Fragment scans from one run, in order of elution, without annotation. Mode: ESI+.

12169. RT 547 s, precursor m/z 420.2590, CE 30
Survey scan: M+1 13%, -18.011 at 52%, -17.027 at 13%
67.075 | 100
59.061 | 100
53.715 | 94
153.161 | 92
65.768 | 89
411.643 | 85
62.867 | 79

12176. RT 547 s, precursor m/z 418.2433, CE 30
88.112 | 100
102.067 | 46
102.128 | 43
113.059 | 43
156.869 | 39

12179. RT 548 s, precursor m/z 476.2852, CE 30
88.112 | 100
379.796 | 66
59.060 | 65
288.932 | 63
240.862 | 59
234.060 | 55
312.763 | 55

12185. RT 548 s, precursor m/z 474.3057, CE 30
88.112 | 100
59.060 | 43
74.096 | 36
326.128 | 29

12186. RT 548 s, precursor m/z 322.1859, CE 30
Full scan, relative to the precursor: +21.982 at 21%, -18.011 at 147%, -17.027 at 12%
319.018 | 100
111.929 | 100
237.243 | 97
97.041 | 88

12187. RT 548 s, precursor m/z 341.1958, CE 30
133.119 | 100
177.133 | 99
230.071 | 97

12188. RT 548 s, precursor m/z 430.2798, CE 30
88.112 | 100
199.682 | 25
169.325 | 23
149.427 | 22
58.458 | 20

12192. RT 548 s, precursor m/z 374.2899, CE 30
88.112 | 100
59.061 | 46
74.096 | 44
273.725 | 44
372.303 | 41
222.884 | 34

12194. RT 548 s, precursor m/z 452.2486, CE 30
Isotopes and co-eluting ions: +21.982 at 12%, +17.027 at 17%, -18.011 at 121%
89.060 | 100
133.086 | 90
239.150 | 74
99.044 | 61
135.985 | 56
59.030 | 53

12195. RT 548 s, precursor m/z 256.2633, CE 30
256.264 | 100
111.080 | 16
211.145 | 16
190.097 | 15
107.035 | 14

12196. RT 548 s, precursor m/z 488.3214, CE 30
88.112 | 100
97.065 | 41
59.060 | 34
115.196 | 33
253.588 | 28

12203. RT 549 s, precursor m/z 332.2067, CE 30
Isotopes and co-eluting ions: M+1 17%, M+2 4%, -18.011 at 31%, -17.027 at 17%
88.112 | 100
126.272 | 42
263.013 | 38
86.845 | 37

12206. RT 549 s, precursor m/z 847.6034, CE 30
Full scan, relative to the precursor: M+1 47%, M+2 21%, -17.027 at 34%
570.548 | 100
225.222 | 7
386.977 | 7
206.189 | 6

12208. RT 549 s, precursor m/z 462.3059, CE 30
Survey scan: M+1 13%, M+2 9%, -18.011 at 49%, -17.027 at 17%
88.112 | 100
59.060 | 50
99.044 | 49
97.065 | 41
169.014 | 36
54.920 | 35
106.006 | 34
62.038 | 34
55.959 | 32
344.143 | 32
283.751 | 32

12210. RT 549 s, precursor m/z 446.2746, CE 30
88.112 | 100
102.127 | 47
195.705 | 25
59.142 | 23
62.230 | 22
56.859 | 22
69.213 | 22

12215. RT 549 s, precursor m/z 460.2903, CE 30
88.112 | 100
159.065 | 86
119.085 | 81
383.313 | 65
102.128 | 63
59.060 | 45
388.995 | 43
104.137 | 39
85.956 | 38
61.022 | 34
205.085 | 34
226.760 | 33

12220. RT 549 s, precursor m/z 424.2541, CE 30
94.456 | 100
175.099 | 95
100.006 | 95
61.835 | 90
128.541 | 89
303.467 | 85

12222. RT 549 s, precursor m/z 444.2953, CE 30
88.112 | 100
102.128 | 74
184.818 | 33
174.119 | 33

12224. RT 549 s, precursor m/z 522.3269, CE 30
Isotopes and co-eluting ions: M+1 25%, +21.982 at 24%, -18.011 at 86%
88.112 | 100
99.044 | 84
125.163 | 83
276.758 | 80
189.018 | 79

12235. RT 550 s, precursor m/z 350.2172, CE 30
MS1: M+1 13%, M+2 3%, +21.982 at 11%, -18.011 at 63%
90.274 | 100
180.239 | 95
52.715 | 91
125.021 | 91
61.422 | 89
216.593 | 86

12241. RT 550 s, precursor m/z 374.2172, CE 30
88.112 | 100
74.096 | 37
56.994 | 24
227.052 | 24

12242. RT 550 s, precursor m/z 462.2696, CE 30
88.112 | 100
102.128 | 59
59.060 | 55
62.665 | 48
76.601 | 48
56.132 | 44
113.180 | 42
141.570 | 41
64.652 | 40

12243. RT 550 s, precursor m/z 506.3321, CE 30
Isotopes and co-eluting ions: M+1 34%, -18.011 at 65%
88.112 | 100
99.044 | 39
434.971 | 36
503.090 | 34
115.076 | 32

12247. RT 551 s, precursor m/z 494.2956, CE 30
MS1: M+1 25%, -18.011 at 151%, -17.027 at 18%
97.065 | 100
123.080 | 92
59.060 | 88
59.932 | 80
345.834 | 76
155.122 | 75

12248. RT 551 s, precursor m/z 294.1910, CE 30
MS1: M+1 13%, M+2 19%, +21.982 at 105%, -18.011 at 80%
78.648 | 100
58.759 | 99
147.669 | 92
62.980 | 91
234.519 | 82
117.752 | 77

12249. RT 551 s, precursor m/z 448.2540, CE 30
88.112 | 100
97.065 | 22
59.060 | 16
170.427 | 15
55.637 | 13
86.800 | 13
91.791 | 13
186.665 | 12
230.432 | 12
253.496 | 12
60.754 | 12

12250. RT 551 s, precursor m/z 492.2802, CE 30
102.128 | 100
88.112 | 88
59.060 | 72
97.065 | 52
254.853 | 45
212.989 | 35
139.095 | 33

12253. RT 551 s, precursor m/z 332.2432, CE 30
169.086 | 100
88.112 | 88
121.088 | 65
64.062 | 53
153.813 | 50

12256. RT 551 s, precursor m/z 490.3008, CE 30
88.112 | 100
200.157 | 29
91.885 | 28
59.060 | 25

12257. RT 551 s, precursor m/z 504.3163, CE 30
88.112 | 100
59.060 | 86
113.060 | 42
102.127 | 34
266.214 | 34
242.872 | 33
121.102 | 31

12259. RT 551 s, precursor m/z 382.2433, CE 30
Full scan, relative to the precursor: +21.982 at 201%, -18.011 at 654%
51.286 | 100
59.979 | 96
288.426 | 87
204.094 | 82

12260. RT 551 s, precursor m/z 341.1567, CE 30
100.347 | 100
148.086 | 98
50.699 | 96
123.546 | 90
115.026 | 90

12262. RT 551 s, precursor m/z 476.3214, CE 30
88.112 | 100
59.060 | 71
97.064 | 33
248.784 | 32
105.948 | 30

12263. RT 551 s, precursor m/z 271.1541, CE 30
169.835 | 100
51.324 | 93

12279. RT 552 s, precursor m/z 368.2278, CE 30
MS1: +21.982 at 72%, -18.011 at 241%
120.108 | 100
59.888 | 96
71.932 | 91

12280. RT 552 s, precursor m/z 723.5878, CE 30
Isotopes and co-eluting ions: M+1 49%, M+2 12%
341.324 | 100
340.322 | 67
119.086 | 48
342.327 | 36
184.170 | 32
624.511 | 23
185.172 | 23
585.483 | 22
178.804 | 15
106.909 | 15
183.027 | 15

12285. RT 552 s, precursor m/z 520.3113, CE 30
88.112 | 100
102.127 | 78
59.060 | 70
154.000 | 60
416.469 | 59
115.075 | 56
182.104 | 56
67.979 | 55

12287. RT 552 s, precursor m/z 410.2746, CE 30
97.393 | 100
119.543 | 90
103.593 | 81
242.872 | 79
313.041 | 77
51.608 | 76
107.722 | 76
78.439 | 74
221.948 | 73

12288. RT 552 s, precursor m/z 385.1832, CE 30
97.065 | 100
88.112 | 93
222.275 | 76
113.060 | 67

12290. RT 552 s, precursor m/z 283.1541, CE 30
89.017 | 100
210.083 | 84
247.169 | 84
92.087 | 74
225.028 | 73

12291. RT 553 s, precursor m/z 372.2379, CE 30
88.112 | 100
232.236 | 22
105.429 | 22
56.108 | 22
75.600 | 22
153.091 | 21
67.318 | 21
87.217 | 20
150.580 | 20

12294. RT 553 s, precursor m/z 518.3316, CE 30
88.112 | 100
59.060 | 69
117.876 | 43
483.327 | 41

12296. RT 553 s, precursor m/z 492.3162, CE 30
102.128 | 100
88.112 | 87
59.060 | 66
99.044 | 51
344.195 | 45
176.002 | 38

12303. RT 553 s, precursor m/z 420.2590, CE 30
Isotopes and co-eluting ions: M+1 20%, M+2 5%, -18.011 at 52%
88.112 | 100
59.061 | 67
97.065 | 59
113.060 | 57
247.752 | 54
149.188 | 47
340.117 | 47
204.835 | 47
104.103 | 47
96.948 | 47

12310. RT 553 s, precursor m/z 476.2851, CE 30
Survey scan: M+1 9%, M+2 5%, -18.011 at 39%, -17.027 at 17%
88.112 | 100
59.060 | 97
111.081 | 96
103.068 | 87
74.096 | 83

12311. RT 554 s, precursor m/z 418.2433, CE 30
88.112 | 100
109.101 | 54
50.021 | 50
59.060 | 50
218.953 | 49
97.065 | 49

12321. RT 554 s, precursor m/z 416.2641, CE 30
88.112 | 100
52.340 | 26
129.739 | 25
50.599 | 22

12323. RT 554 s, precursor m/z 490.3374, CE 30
88.112 | 100
59.060 | 37
289.745 | 27
345.860 | 27
95.946 | 26

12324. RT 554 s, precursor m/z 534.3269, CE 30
88.112 | 100
459.789 | 85
97.064 | 79
234.119 | 78
185.030 | 71
93.964 | 71

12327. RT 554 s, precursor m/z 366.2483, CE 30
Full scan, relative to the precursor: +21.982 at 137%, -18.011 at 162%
167.038 | 100
74.928 | 92
177.214 | 85

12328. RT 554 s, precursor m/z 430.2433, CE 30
88.112 | 100
102.128 | 31
407.671 | 24
109.008 | 23

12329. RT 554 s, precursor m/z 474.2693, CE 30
88.112 | 100
59.060 | 54
82.997 | 37
153.144 | 34
448.197 | 33
123.015 | 31
112.121 | 31

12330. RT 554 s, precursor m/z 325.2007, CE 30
91.111 | 100
71.956 | 95
144.888 | 91
289.020 | 88

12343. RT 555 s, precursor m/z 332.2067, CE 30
88.112 | 100
113.060 | 66
197.563 | 53
65.364 | 52
118.926 | 51
67.460 | 51
77.256 | 48

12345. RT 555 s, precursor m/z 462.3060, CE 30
88.112 | 100
102.128 | 50
99.044 | 45
123.080 | 39

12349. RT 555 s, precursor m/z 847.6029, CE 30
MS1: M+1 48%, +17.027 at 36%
570.545 | 100
184.073 | 44
818.214 | 44
396.591 | 33

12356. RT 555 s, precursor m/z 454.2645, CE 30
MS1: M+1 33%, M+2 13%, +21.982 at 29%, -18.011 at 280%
88.112 | 100
281.865 | 85
71.443 | 84
116.575 | 83
73.706 | 80
145.415 | 78
155.809 | 78
129.652 | 75

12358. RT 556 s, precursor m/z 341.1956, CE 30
209.078 | 100
231.094 | 82
197.148 | 81
88.112 | 78
234.923 | 77
122.143 | 74
56.894 | 63
97.064 | 63

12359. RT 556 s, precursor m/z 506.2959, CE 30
88.112 | 100
97.064 | 57
99.044 | 52
180.838 | 49
149.113 | 47
164.001 | 45
179.081 | 41

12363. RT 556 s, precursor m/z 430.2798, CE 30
88.112 | 100
241.881 | 40
102.127 | 39
302.234 | 39
357.115 | 37
127.015 | 36

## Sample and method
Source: Caenorhabditis elegans
MS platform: Thermo Orbitrap ID-X Tribrid
Genotype: osm-8(dr170) mutant
Medium: NGM plates with OP50, 51 mM NaCl
Method: positive mode lipidomics, C18
Time: day 1 adult
Material: whole worms (day 1 adults)
Sample: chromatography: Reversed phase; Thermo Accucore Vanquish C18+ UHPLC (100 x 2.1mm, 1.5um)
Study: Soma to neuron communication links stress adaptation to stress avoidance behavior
